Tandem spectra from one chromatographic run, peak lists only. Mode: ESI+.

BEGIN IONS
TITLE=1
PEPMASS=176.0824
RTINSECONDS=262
105.072 72
107.946 25
116.004 35
126.029 89
131.082 60
133.105 100
134.106 99
135.114 58
136.066 78
136.988 92
158.965 68
END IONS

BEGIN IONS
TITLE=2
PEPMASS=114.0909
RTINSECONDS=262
82.538 15
114.090 100
END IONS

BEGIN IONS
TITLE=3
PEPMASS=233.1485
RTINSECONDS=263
106.084 19
109.062 15
117.058 19
132.102 23
171.135 17
172.092 16
173.943 12
174.098 20
191.101 14
191.959 13
205.102 24
209.932 14
210.956 12
233.150 100
END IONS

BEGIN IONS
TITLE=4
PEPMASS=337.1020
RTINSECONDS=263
199.836 4
236.195 35
285.227 50
287.114 24
291.129 38
296.178 40
305.127 31
308.668 16
314.139 49
319.285 15
337.101 100
END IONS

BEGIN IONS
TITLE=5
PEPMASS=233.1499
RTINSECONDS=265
122.020 12
136.040 11
151.075 9
169.098 9
171.136 14
178.995 3
190.969 5
206.101 10
210.961 11
218.104 11
233.148 100
END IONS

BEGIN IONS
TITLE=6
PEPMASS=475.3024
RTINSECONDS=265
163.072 42
227.064 41
249.135 44
265.140 100
266.143 34
266.995 32
272.090 41
291.805 41
303.175 34
327.210 37
424.250 34
450.793 42
466.035 58
473.252 35
END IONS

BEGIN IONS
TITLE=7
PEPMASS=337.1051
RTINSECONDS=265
147.048 29
155.052 25
167.865 16
177.014 17
178.010 16
218.121 31
233.159 23
233.189 27
236.228 19
239.137 26
243.038 32
319.289 22
335.220 20
337.103 100
END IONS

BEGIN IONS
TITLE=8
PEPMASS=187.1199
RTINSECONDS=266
128.019 37
134.070 47
146.069 39
151.004 23
155.106 27
163.118 33
187.121 100
END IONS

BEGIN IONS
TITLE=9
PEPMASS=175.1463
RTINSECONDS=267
93.068 37
95.079 25
97.991 24
105.067 28
106.990 25
109.099 56
125.071 34
134.065 31
147.117 37
148.123 28
153.952 25
158.007 30
171.035 22
175.148 100
END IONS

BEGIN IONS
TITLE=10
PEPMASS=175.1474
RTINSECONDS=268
81.071 11
91.057 18
103.052 15
105.068 14
106.998 10
119.083 15
127.165 11
133.043 9
133.098 26
145.066 13
147.114 15
156.974 13
158.001 14
175.146 100
END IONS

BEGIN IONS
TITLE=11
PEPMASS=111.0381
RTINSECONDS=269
74.975 61
79.013 100
87.005 97
96.006 75
97.032 83
99.011 68
108.954 46
END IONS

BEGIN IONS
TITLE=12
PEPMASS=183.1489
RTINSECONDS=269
97.964 26
130.035 40
138.128 19
141.954 32
143.995 32
151.978 25
156.139 57
157.143 34
159.971 34
160.964 31
161.075 35
162.008 22
183.146 100
END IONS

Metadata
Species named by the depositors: Homo sapiens
Mass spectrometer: maXis
Preparation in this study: Products extracted in 50:50 ethanol/water, dried, resuspended with internal standards (fluconazole, amitriptyline); UPLC C18 column, maXis Q-TOF, positive ESI, data-dependent MS/MS, m/z 80-2000.
Material: personal beauty product
Method: UPLC-Q-TOF maXis positive mode
Data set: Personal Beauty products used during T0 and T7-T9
